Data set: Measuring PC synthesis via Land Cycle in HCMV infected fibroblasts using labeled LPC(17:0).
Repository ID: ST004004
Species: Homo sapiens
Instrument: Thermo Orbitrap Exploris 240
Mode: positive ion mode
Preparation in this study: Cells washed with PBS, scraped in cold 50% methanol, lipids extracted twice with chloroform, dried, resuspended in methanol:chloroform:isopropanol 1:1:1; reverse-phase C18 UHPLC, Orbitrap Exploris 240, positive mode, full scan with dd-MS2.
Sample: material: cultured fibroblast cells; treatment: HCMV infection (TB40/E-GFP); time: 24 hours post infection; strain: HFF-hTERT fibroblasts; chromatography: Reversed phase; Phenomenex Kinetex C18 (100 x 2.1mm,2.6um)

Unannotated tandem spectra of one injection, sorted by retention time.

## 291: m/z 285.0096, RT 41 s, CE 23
142.154	479
202.089	983
206.137	520
213.820	442
228.968	999

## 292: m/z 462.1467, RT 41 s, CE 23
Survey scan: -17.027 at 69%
79.979	799
103.131	951
201.857	771
226.144	823
228.965	999
333.694	789

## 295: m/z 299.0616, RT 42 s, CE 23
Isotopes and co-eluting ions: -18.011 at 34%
107.107	556
202.089	999
225.128	845
228.964	832
261.717	586
282.995	611

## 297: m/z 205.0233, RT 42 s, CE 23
55.955	89
88.978	135
168.021	89
205.023	999

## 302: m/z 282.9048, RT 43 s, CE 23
134.077	686
254.280	753
264.886	999
267.815	749

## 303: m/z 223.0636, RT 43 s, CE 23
66.995	146
79.954	162
202.089	268
223.063	999

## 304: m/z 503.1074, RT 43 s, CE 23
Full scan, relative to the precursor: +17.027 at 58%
149.045	452
281.052	374
293.125	325
299.062	889
335.066	362
357.762	314
365.414	371
415.038	999
439.706	353

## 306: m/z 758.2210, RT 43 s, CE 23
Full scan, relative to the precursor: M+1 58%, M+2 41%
88.978	73
102.129	46
135.142	45
149.045	110
150.913	47
167.056	59
183.789	49
184.233	49
221.084	134
225.043	124
236.268	45
239.095	145
247.765	42
281.051	360
295.104	123
299.062	999
341.019	140
355.070	329
359.027	316
415.036	395
429.088	611
429.118	62
465.479	53
503.107	488
504.145	52

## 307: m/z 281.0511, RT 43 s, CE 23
61.013	493
71.183	450
72.147	472
72.427	430
73.956	378
77.271	473
85.463	365
91.332	385
97.809	449
281.050	999

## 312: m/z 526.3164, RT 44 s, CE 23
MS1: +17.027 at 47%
66.001	672
99.924	676
139.147	714
169.822	765
179.913	707
188.916	627
228.965	999
240.165	816
280.351	733

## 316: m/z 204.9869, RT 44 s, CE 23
88.978	179
154.169	75
178.004	80
204.987	999

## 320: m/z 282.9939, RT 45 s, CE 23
116.898	752
184.990	673
228.971	999

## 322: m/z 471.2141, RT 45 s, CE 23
62.054	128
97.948	136
154.056	140
202.078	842
301.076	159
324.107	143
354.439	136
471.213	999

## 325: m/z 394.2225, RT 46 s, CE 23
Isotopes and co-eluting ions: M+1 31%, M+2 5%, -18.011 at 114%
98.695	975
138.564	776
144.355	763
147.366	693
154.678	782
228.970	999
252.929	757

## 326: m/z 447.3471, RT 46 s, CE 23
70.976	182
137.130	200
202.078	999
228.958	864
228.974	632
287.998	205
330.268	201
429.144	242

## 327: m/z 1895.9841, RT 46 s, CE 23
189.829	132
189.866	106
202.078	682
228.966	999
281.581	106
338.163	126
342.525	113
439.816	129
845.276	124

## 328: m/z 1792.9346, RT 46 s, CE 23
202.078	999
228.972	222
236.190	209
240.869	182
989.851	225
1078.856	198
1079.013	210
1219.867	200
1292.367	187
1309.923	213
1446.825	201
1499.670	200

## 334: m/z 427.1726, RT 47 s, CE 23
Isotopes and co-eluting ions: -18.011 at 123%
202.078	823
224.975	166
260.232	165
427.173	999

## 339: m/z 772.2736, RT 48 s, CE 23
80.948	325
158.077	193
202.077	999
228.962	661
255.222	160
372.304	184
394.814	175
396.000	193

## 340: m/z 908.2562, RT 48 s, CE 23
99.557	236
139.274	222
144.983	261
202.078	999
437.093	302

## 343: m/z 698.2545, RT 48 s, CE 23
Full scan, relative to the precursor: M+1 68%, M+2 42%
80.869	664
86.000	680
202.146	650
228.969	999
411.450	724

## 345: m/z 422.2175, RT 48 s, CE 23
76.004	609
88.978	833
120.884	597
179.813	631
226.852	728
228.958	968
228.971	999
354.117	719
364.175	791

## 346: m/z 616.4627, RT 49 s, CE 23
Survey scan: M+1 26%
80.972	830
86.054	747
98.908	763
111.031	894
133.086	850
190.835	793
228.966	999
506.881	786
567.416	732

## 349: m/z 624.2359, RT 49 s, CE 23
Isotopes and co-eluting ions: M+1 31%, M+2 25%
69.812	854
72.844	999
124.718	891
140.156	859
194.333	984
321.821	989
375.594	885
559.995	978

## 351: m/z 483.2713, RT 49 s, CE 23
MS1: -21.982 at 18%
136.152	132
142.951	178
228.969	999
236.137	136
308.211	167
424.839	143

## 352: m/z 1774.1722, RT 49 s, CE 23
195.837	844
228.965	887
273.360	712
278.978	757
392.878	775
394.172	816
467.522	809
589.058	999
610.276	888
610.455	820
655.842	758
842.696	787
1534.003	884
1536.267	928
1695.611	859

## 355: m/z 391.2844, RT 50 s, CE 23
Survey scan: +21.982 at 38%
60.907	892
61.965	882
74.973	912
75.916	999
198.145	973
319.816	870

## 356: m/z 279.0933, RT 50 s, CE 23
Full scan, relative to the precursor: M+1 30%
219.147	58
228.970	107
279.093	999

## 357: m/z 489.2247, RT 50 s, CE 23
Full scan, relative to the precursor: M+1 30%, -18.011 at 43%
117.042	44
168.827	50
172.824	49
228.963	89
235.989	45
271.755	51
274.223	53
489.226	999

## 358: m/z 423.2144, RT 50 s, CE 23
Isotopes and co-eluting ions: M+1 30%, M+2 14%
55.859	50
64.463	49
69.680	45
70.331	56
77.336	58
82.891	53
85.336	59
89.060	45
110.364	50
111.173	55
321.529	45
423.214	999

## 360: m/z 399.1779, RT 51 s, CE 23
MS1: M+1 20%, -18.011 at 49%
63.985	23
87.077	21
228.965	56
284.885	24
292.317	27
360.787	25
399.177	999

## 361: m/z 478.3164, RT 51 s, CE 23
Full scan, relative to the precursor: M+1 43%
52.562	939
62.488	835
103.309	929
126.123	785
134.385	870
200.859	833
212.694	999
259.627	954
365.588	931
444.539	879

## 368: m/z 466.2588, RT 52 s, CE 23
99.083	540
102.975	501
228.967	999
240.842	500
241.262	480
277.818	484
291.778	491
394.424	461
428.027	485

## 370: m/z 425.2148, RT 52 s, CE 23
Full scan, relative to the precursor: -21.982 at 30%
80.081	199
116.839	215
202.089	425
316.137	219
425.216	999

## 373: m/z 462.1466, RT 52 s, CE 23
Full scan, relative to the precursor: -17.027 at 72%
52.044	837
55.086	824
107.906	710
151.925	738
228.964	999
347.935	669
354.987	716
370.920	650

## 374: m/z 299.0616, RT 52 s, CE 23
225.128	924
228.968	999
238.804	595
246.123	699
266.987	652
299.063	702

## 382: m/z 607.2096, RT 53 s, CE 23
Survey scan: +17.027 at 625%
86.970	999
102.025	928
208.056	815
259.282	782
290.217	863
467.175	854
485.172	780

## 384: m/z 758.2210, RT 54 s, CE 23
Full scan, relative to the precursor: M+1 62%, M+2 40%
91.058	76
116.877	56
149.045	194
167.056	94
221.085	216
225.043	157
228.959	59
239.095	183
281.051	371
295.104	113
299.062	999
341.018	162
355.070	479
359.029	352
415.036	525
429.089	668
503.107	565

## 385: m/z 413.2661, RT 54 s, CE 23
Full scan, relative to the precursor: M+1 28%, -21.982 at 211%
58.073	177
89.970	163
94.880	174
116.892	181
182.099	221
202.089	344
228.969	385
318.727	180
356.236	175
383.434	170
406.012	237
413.267	999

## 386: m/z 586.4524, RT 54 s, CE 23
78.007	878
89.060	963
97.909	974
126.992	891
135.962	871
337.199	886
497.754	999

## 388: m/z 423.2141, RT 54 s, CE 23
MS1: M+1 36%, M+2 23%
99.972	640
105.007	700
152.119	621
202.089	999
312.904	635
355.812	624

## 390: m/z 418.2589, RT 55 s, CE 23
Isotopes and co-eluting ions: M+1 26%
51.326	599
56.778	571
58.565	552
60.680	649
60.787	562
66.147	659
71.110	630
72.328	618
76.664	613
113.864	579
116.717	622
142.217	567
228.966	999
254.809	767
314.432	633

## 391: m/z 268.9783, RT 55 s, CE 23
62.554	806
62.739	778
65.892	917
68.798	958
73.467	913
78.926	975
80.708	836
82.748	982
84.495	839
85.614	874
94.156	879
142.165	916
243.618	999

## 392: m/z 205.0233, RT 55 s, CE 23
81.032	118
88.978	126
140.183	123
205.023	999

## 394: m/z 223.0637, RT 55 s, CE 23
53.162	157
73.717	141
79.377	163
92.822	166
105.760	151
107.245	134
179.627	163
202.066	327
202.089	327
223.064	999

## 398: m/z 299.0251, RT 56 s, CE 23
67.041	540
76.939	568
86.092	564
202.066	999
225.127	848
234.039	579

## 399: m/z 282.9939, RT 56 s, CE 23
58.040	464
202.089	999

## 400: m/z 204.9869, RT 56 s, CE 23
88.978	223
204.987	999

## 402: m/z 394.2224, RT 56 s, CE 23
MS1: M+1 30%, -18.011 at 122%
54.049	444
59.899	449
202.089	999
228.967	520
240.739	551
284.073	596
357.792	506

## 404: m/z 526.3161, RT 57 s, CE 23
202.089	999
228.961	885
242.066	549
374.666	584
409.208	522
500.516	551

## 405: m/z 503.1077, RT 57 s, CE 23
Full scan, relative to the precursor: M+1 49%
65.083	475
129.092	461
149.045	481
149.913	465
211.122	606
228.962	822
281.051	944
299.062	905
303.201	491
415.037	999
